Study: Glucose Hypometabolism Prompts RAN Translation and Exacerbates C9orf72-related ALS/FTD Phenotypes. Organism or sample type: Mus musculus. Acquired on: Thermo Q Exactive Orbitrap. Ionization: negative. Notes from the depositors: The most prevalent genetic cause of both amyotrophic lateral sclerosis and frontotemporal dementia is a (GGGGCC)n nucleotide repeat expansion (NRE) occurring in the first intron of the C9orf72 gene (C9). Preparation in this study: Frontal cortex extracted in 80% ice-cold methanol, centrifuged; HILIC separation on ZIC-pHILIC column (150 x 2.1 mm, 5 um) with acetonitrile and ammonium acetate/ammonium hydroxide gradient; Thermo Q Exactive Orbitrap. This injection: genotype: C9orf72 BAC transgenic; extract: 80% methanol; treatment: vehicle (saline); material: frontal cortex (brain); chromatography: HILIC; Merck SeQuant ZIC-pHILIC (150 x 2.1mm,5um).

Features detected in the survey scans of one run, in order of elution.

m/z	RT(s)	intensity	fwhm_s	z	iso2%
256.236	757	2.8e4	63	-	-
190.018	758	2.1e5	19	-	-
287.995	758	1.3e5	14	-	-
289.115	758	1.3e5	11	-	-
304.991	758	1.0e5	33	-	-
189.052	758	8.0e4	13	-	-
165.019	758	6.7e4	63	-	-
261.038	758	4.8e4	13	-	-
312.977	758	4.6e4	23	-	-
314.993	758	3.8e4	18	-	-
128.040	758	3.4e4	41	-	-
387.092	758	2.9e4	10	-	-
428.856	758	2.6e4	27	-	-
83.014	758	2.2e4	34	-	-
245.012	759	7.6e4	14	-	-
125.900	759	5.5e4	10	-	-
137.941	759	4.6e4	26	-	-
632.781	759	4.1e4	14	-	-
119.038	759	3.7e4	51	-	-
128.039	759	3.2e4	41	-	-
342.990	759	3.0e4	6	-	-
630.818	759	2.2e4	21	-	-
534.804	761	6.6e4	28	-	-
259.013	761	5.9e4	12	-	-
86.025	761	3.2e4	35	-	-
154.062	761	3.1e4	36	-	-
240.970	761	2.8e4	31	-	-
444.091	761	2.4e4	13	-	-
112.988	761	2.3e4	66	-	-
279.566	762	1.4e5	13	2	-
137.987	762	2.9e4	35	-	-
432.856	763	8.2e4	32	-	-
138.031	763	2.3e4	60	-	-
173.046	763	2.3e4	44	-	-
196.895	765	2.5e5	36	-	-
170.997	765	1.6e5	36	-	-
139.007	765	6.5e4	32	-	-
215.994	765	4.1e4	47	-	-
482.102	765	3.4e4	14	-	-
197.895	765	3.2e4	17	-	-
238.892	765	2.7e4	24	-	-
135.051	765	2.7e4	40	-	-
572.789	765	2.3e4	21	-	-
266.968	766	1.6e5	18	-	-
181.014	766	7.4e4	47	-	-
199.001	766	6.4e4	21	-	-
172.025	766	4.4e4	27	-	-
152.046	766	2.3e4	55	-	-
208.018	767	7.0e4	50	-	-
157.014	767	2.3e4	36	-	-
296.977	768	6.5e4	15	-	-
474.812	768	4.1e4	25	-	-
405.074	768	3.3e4	10	-	-
532.841	768	3.0e4	31	-	-
402.081	768	2.4e4	9	-	-
125.900	770	6.5e4	41	-	-
484.987	770	5.7e4	12	-	-
458.853	770	3.9e4	28	-	-
434.864	770	3.5e4	32	-	-
160.025	771	2.3e5	16	1	-
222.008	771	1.0e5	13	-	-
241.060	771	8.5e4	31	-	-
454.839	771	4.2e4	26	-	-
159.103	771	2.7e4	42	-	-
435.119	772	2.5e5	14	1	-
352.890	772	1.2e5	22	-	-
328.937	772	3.0e4	19	-	-
123.902	774	1.7e5	206	-	-
135.971	774	1.4e5	180	-	-
314.065	774	1.1e5	12	-	-
533.096	774	3.4e4	10	-	-
446.977	775	4.5e4	13	-	-
256.910	775	4.0e4	23	-	-
274.872	775	2.4e4	18	-	-
165.056	775	2.3e4	18	-	-
319.044	776	2.4e5	16	1	-
394.846	776	1.7e5	21	1	-
236.903	776	1.4e5	23	-	-
392.857	776	8.7e4	17	-	-
417.021	776	8.1e4	13	-	-
336.887	776	4.4e4	28	-	-
331.984	776	4.4e4	17	-	-
202.943	776	4.1e4	25	-	-
256.918	776	2.6e4	19	-	-
130.999	776	2.4e4	14	-	-
122.025	778	1.7e5	9	-	-
332.891	778	8.8e4	16	-	-
296.869	778	4.3e4	19	-	-
190.036	778	3.3e4	23	-	-
272.924	779	5.4e4	18	-	-
410.868	779	4.0e4	14	-	-
220.046	779	3.9e4	12	-	-
227.033	779	2.6e4	9	-	-
313.004	779	2.6e4	13	-	-
378.887	779	2.5e4	23	-	-
240.018	780	2.3e5	14	1	-
523.057	780	9.7e4	13	-	-
255.913	780	6.3e4	25	-	-
350.901	780	4.9e4	18	-	-
161.009	780	4.9e4	14	-	-
